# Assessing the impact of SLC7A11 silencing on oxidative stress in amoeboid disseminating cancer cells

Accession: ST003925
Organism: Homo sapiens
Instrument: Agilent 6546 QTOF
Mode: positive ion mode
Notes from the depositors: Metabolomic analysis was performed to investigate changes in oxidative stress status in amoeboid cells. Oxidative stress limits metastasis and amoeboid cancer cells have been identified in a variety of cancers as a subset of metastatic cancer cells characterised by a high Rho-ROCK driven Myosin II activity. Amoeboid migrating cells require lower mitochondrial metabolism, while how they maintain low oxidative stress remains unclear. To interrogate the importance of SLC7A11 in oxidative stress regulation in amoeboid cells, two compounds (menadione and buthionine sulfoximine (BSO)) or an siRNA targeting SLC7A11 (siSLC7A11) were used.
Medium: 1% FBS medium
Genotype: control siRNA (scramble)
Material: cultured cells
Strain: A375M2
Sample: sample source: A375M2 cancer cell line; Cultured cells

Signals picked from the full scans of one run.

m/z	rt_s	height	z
429.186	1086	8.9e3	-
367.128	1086	7.9e3	-
520.249	1087	2.1e4	1
526.231	1087	1.2e4	-
520.270	1087	7.4e3	1
804.601	1087	7.4e3	1
572.329	1087	7.1e3	1
550.346	1087	6.8e3	-
465.207	1087	6.1e3	-
448.252	1088	2.3e4	1
526.289	1088	1.5e4	1
548.272	1088	1.2e4	1
268.299	1088	1.1e4	-
113.059	1088	8.2e3	-
570.254	1088	6.8e3	-
451.171	1089	1.5e4	1
341.194	1089	1.2e4	-
494.321	1089	1.1e4	1
516.303	1089	1.1e4	1
225.111	1089	8.1e3	-
413.230	1089	6.7e3	-
395.204	1089	6.0e3	-
312.361	1090	1.2e4	1
580.338	1090	8.5e3	1
171.101	1090	5.7e3	-
337.160	1091	2.4e4	-
303.154	1091	1.5e4	1
367.367	1091	6.9e3	1
490.262	1091	6.8e3	-
209.152	1091	6.1e3	-
357.145	1092	7.6e3	-
773.399	1092	7.5e3	1
475.363	1092	5.6e3	-
643.278	1092	5.4e3	1
365.113	1093	6.6e3	-
383.123	1093	6.6e3	-
555.379	1093	6.6e3	-
241.281	1093	5.7e3	-
621.298	1094	6.9e3	-
427.387	1095	7.7e3	-
303.061	1095	7.6e3	-
283.261	1095	7.1e3	-
532.334	1095	5.6e3	-
337.103	1096	1.8e4	1
523.212	1096	1.4e4	1
422.260	1096	1.2e4	-
532.438	1096	7.3e3	-
167.069	1097	2.4e4	1
119.085	1097	2.0e4	-
400.340	1097	1.6e4	1
546.255	1097	1.3e4	1
361.272	1097	9.0e3	-
340.355	1097	8.9e3	-
323.157	1098	2.6e4	1
483.196	1098	8.7e3	1
839.285	1098	7.0e3	1
484.373	1098	6.3e3	-
338.164	1098	5.6e3	-
459.132	1098	5.6e3	-
453.370	1098	5.4e3	-
599.234	1100	1.7e4	1
408.291	1101	1.8e4	1
661.271	1101	1.5e4	1
446.236	1101	8.4e3	1
321.166	1101	6.6e3	-
482.254	1101	5.6e3	-
407.166	1102	2.5e4	1
277.177	1102	8.1e3	-
221.116	1102	6.7e3	-
372.364	1103	1.7e4	1
205.158	1103	9.0e3	-
673.206	1103	9.0e3	-
701.266	1103	6.6e3	-
381.144	1104	1.4e4	1
533.363	1104	6.9e3	-
311.323	1104	5.5e3	-
315.155	1105	1.0e4	-
305.207	1105	7.3e3	-
365.192	1106	1.6e4	1
389.170	1106	9.4e3	-
428.371	1107	9.3e3	1
369.189	1107	7.0e3	-
282.278	1108	1.9e4	-
337.073	1108	1.1e4	-
433.338	1108	9.1e3	-
434.337	1108	7.3e3	-
798.582	1108	5.5e3	1
653.359	1109	1.5e4	1
372.346	1109	1.2e4	-
539.243	1109	1.0e4	-
317.171	1109	9.6e3	-
566.319	1109	8.3e3	1
544.337	1109	6.7e3	-
426.356	1109	6.6e3	-
359.198	1110	1.0e4	1
397.138	1110	9.0e3	-
519.079	1110	7.0e3	-
209.152	1110	6.8e3	-
381.181	1110	5.4e3	-
259.129	1111	5.9e3	-
324.360	1112	7.8e3	-
397.160	1112	7.3e3	-
606.391	1112	5.5e3	-
223.110	1113	1.4e4	-
326.679	1114	1.1e4	-
326.659	1114	1.0e4	-
326.723	1114	8.5e3	-
355.153	1114	7.4e3	-
326.635	1115	1.1e4	-
340.187	1115	8.9e3	1
604.377	1115	6.6e3	1
480.342	1116	6.5e3	-
495.216	1117	8.0e3	-
451.228	1118	5.8e3	-
353.134	1119	1.2e4	1
528.306	1119	9.2e3	1
570.278	1119	7.2e3	1
289.175	1119	5.8e3	-
425.211	1119	5.4e3	-
550.287	1120	1.3e4	1
599.234	1120	1.0e4	-
572.268	1120	9.2e3	-
592.261	1120	7.6e3	1
346.345	1120	5.6e3	-
359.239	1121	1.6e4	1
573.168	1121	8.2e3	1
226.950	1122	9.3e3	-
236.028	1122	7.6e3	-
340.391	1122	6.7e3	-
548.292	1122	5.6e3	-
209.153	1123	1.6e4	1
336.177	1123	6.6e3	-
464.371	1123	6.4e3	-
414.243	1123	5.9e3	-
436.340	1124	1.7e4	1
481.252	1124	1.6e4	-
416.372	1124	7.3e3	-
805.602	1125	1.1e4	1
205.158	1125	6.7e3	-
451.192	1125	5.5e3	-
820.516	1126	1.1e4	1
807.552	1126	1.1e4	-
322.178	1126	5.6e3	-
387.269	1127	7.7e3	-
527.252	1127	6.9e3	-
358.348	1128	1.3e4	-
431.238	1128	1.3e4	-
413.505	1128	8.5e3	-
511.248	1128	7.6e3	1
299.218	1128	7.2e3	-
343.244	1128	6.6e3	-
771.418	1130	7.1e3	1
105.033	1131	1.8e4	-
343.131	1131	1.5e4	1
261.087	1131	1.1e4	-
121.039	1131	1.1e4	-
222.148	1131	1.1e4	-
381.087	1131	7.8e3	-
879.514	1131	6.3e3	-
399.097	1131	6.1e3	-
302.143	1132	2.3e4	-
755.387	1132	1.3e4	1
799.585	1132	5.9e3	-
507.218	1132	5.7e3	-
359.351	1132	5.4e3	-
340.392	1133	1.8e4	-
381.108	1133	8.8e3	-
757.403	1134	2.2e4	1
397.139	1134	2.0e4	1
301.152	1134	1.2e4	-
805.602	1134	1.1e4	-
581.254	1134	1.0e4	1
113.132	1134	7.1e3	-
607.240	1134	6.8e3	-
584.378	1134	6.4e3	2
645.487	1134	6.3e3	-
542.318	1135	6.0e3	-
819.513	1136	1.8e4	-
189.015	1136	1.4e4	-
487.227	1136	7.2e3	-
168.036	1136	5.7e3	-
119.085	1137	1.7e4	-
433.181	1137	8.2e3	-
415.313	1137	7.4e3	-
481.401	1137	6.8e3	-
734.220	1137	6.0e3	-
584.379	1137	5.7e3	-
598.248	1138	2.7e4	1
666.235	1138	6.3e3	-
519.348	1138	5.5e3	-
347.181	1139	2.8e4	1
393.289	1139	1.6e4	-
268.299	1139	1.3e4	-
369.382	1139	7.8e3	-
351.028	1139	6.2e3	-
325.198	1139	5.9e3	-
333.313	1140	7.5e3	-
475.322	1141	1.7e4	1
504.277	1141	1.4e4	1
435.170	1141	1.0e4	-
329.170	1141	8.1e3	-
589.252	1141	6.9e3	-
419.085	1141	6.8e3	-
519.258	1141	5.8e3	-
457.151	1142	1.7e4	1
251.124	1142	9.3e3	-
337.117	1142	8.7e3	-
847.425	1142	7.8e3	-
645.488	1142	6.2e3	-
425.126	1142	5.6e3	-
425.358	1142	5.3e3	-
437.212	1143	1.3e4	1
607.240	1143	1.1e4	-
798.583	1143	1.1e4	-
311.292	1144	7.5e3	-
556.454	1144	7.2e3	1
481.261	1144	6.4e3	1
426.340	1145	8.4e3	-
428.371	1145	7.8e3	-
659.257	1146	1.6e4	1
451.192	1146	1.3e4	-
313.233	1146	1.2e4	-
472.227	1146	8.8e3	-
200.200	1146	5.9e3	-
349.058	1146	5.7e3	-
562.368	1146	5.4e3	2
382.314	1147	9.3e3	-
354.408	1148	1.4e4	-
255.192	1148	1.3e4	-
539.316	1148	1.2e4	1
321.261	1148	9.1e3	-
365.286	1148	6.3e3	-
789.353	1148	6.2e3	-
241.176	1148	5.8e3	-
642.236	1149	1.1e4	1
710.223	1149	9.2e3	-
778.208	1149	6.3e3	-
691.260	1150	8.7e3	-
1081.543	1150	8.6e3	1
397.138	1150	8.2e3	-
611.242	1151	1.5e4	1
596.331	1151	1.3e4	1
324.193	1151	8.5e3	-
562.364	1151	5.8e3	-
787.414	1151	5.4e3	-
232.111	1152	1.8e4	-
618.313	1152	1.4e4	1
322.200	1152	1.2e4	-
363.249	1152	7.2e3	-
579.208	1152	6.9e3	-
584.470	1152	5.5e3	-
259.131	1153	6.6e3	-
549.228	1154	1.4e4	1
505.202	1154	9.8e3	-
199.111	1154	9.5e3	-
405.166	1154	6.3e3	-
831.567	1155	7.3e3	-
389.191	1155	7.0e3	-
513.339	1155	5.7e3	-
389.380	1156	9.9e3	-
679.428	1156	8.5e3	-
358.978	1156	8.3e3	-
402.355	1156	6.7e3	-
363.176	1157	1.9e4	-
353.191	1157	1.1e4	-
335.254	1157	8.9e3	-
320.226	1157	5.9e3	-
843.364	1158	2.4e4	1
497.219	1158	1.9e4	1
409.217	1158	1.3e4	-
407.201	1158	7.6e3	-
181.158	1158	6.8e3	-
467.202	1159	9.8e3	-
444.402	1159	7.9e3	-
540.351	1159	7.1e3	2
636.355	1159	6.7e3	-
523.248	1159	6.0e3	-
383.159	1160	1.2e4	-
540.354	1160	8.3e3	2
876.565	1160	6.2e3	1
496.418	1160	5.9e3	-
837.341	1160	5.7e3	-
157.100	1161	1.5e4	-
365.192	1161	7.1e3	-
773.433	1161	5.5e3	-
185.132	1162	1.2e4	-
105.069	1162	9.6e3	-
655.300	1162	8.2e3	-
551.279	1162	7.8e3	-
330.158	1162	5.8e3	-
305.173	1163	2.8e4	-
679.278	1163	2.3e4	1
881.531	1163	2.0e4	1
243.134	1163	1.6e4	-
103.054	1163	9.6e3	-
131.048	1163	8.9e3	-
105.033	1163	7.2e3	-
762.587	1163	5.9e3	-
115.054	1163	5.4e3	-
597.264	1164	1.1e4	-
793.315	1164	8.7e3	-
395.197	1164	6.8e3	-
231.137	1165	1.4e4	-
633.248	1165	8.7e3	-
315.155	1165	7.5e3	-
563.085	1165	5.9e3	-
128.061	1166	2.0e4	-
245.152	1166	1.7e4	-
171.116	1166	1.2e4	-
343.129	1166	1.0e4	-
399.214	1166	9.2e3	-
306.176	1166	6.5e3	-
832.574	1166	5.5e3	-
227.105	1167	2.7e4	1
435.196	1167	2.4e4	1
521.203	1167	1.5e4	-
413.191	1167	1.4e4	1
321.239	1167	1.4e4	-
291.192	1167	1.4e4	-
259.131	1167	1.4e4	-
589.250	1167	1.3e4	-
219.173	1167	1.3e4	-
129.069	1167	1.2e4	-
504.303	1167	8.6e3	-
601.461	1167	8.2e3	-
249.155	1167	6.3e3	-
677.368	1167	5.6e3	-
565.258	1167	5.5e3	-
594.314	1168	2.7e4	1
572.332	1168	2.5e4	1
564.335	1168	1.9e4	1
482.322	1168	8.1e3	-
406.254	1168	7.8e3	-
445.311	1168	7.3e3	-
535.240	1168	6.4e3	-
788.379	1168	5.4e3	-
415.207	1169	2.3e4	1
600.264	1169	2.1e4	1
285.092	1169	7.9e3	-
573.243	1169	7.6e3	-
383.218	1169	6.9e3	-
293.207	1169	6.6e3	-
429.316	1169	5.8e3	-
400.394	1169	5.6e3	-
584.485	1170	1.4e4	1
369.181	1170	5.9e3	-
477.207	1171	1.1e4	-
485.228	1171	8.7e3	-
473.317	1171	7.6e3	-
434.336	1171	7.2e3	-
518.340	1171	6.0e3	-
349.233	1171	5.7e3	-
916.776	1171	5.7e3	1
498.279	1171	5.6e3	-
189.126	1172	2.7e4	-
467.201	1172	1.1e4	-
780.546	1172	6.9e3	-
193.121	1172	6.5e3	-
1013.689	1172	6.0e3	-
526.286	1172	5.9e3	-
334.169	1172	5.8e3	-
562.320	1173	8.6e3	-
371.221	1173	7.5e3	-
585.367	1173	6.8e3	-
491.222	1173	6.5e3	-
396.259	1173	5.7e3	-
270.241	1174	2.3e4	-
270.277	1174	1.7e4	-
330.262	1174	1.4e4	-
315.190	1174	9.4e3	-
365.134	1174	8.5e3	-
417.165	1174	8.4e3	-
449.211	1174	8.0e3	-
882.640	1174	7.0e3	-
721.503	1174	7.0e3	-
569.411	1174	6.8e3	-
669.321	1174	6.1e3	-
534.418	1174	5.9e3	-
487.358	1174	5.7e3	-
313.233	1175	1.9e4	-
322.270	1175	8.3e3	-
269.207	1175	7.9e3	-
128.025	1175	7.2e3	-
376.317	1175	6.9e3	-
837.341	1175	6.0e3	-
443.240	1175	5.5e3	-
318.238	1176	2.0e4	-
311.324	1176	1.0e4	-
693.311	1176	1.0e4	-
469.217	1176	7.5e3	-
523.228	1176	5.4e3	-
495.297	1177	1.8e4	1
353.113	1177	1.3e4	-
457.274	1177	1.1e4	-
473.315	1177	1.0e4	-
539.315	1177	8.8e3	-
251.142	1177	8.2e3	-
385.198	1177	7.7e3	-
733.548	1177	5.9e3	-
321.202	1177	5.6e3	-
